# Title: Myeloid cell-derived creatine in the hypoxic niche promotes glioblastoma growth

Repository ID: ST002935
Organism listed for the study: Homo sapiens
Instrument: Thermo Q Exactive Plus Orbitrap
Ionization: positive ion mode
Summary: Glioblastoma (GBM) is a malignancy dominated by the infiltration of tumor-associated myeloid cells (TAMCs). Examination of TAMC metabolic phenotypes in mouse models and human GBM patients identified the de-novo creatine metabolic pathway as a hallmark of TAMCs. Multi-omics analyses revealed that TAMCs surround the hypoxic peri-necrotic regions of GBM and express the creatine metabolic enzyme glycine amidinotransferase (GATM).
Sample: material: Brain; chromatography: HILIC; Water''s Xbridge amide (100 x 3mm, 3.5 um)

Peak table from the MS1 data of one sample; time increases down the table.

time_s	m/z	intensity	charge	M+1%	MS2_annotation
974	90.055	5.6e6	-	-
978	104.107	3.3e6	-	-
988	83.060	6.1e6	-	-
1011	79.990	2.6e6	-	-
1027	83.060	6.3e6	-	-
1033	90.055	5.2e6	-	-
1033	150.058	4.1e6	-	-	Methionine, C5H11NO2S [M+H]+
1039	150.058	3.7e6	-	-	Methionine, C5H11NO2S [M+H]+
1060	90.055	5.1e6	-	-
1092	90.055	4.4e6	-	-
1100	83.060	7.7e6	-	-
1108	104.107	3.0e6	-	-
1115	150.058	3.2e6	-	-	Methionine, C5H11NO2S [M+H]+
1119	83.060	8.8e6	-	-
1125	79.990	3.1e6	-	-
1131	83.060	8.6e6	-	-
1131	150.058	2.8e6	-	-	Methionine, C5H11NO2S [M+H]+
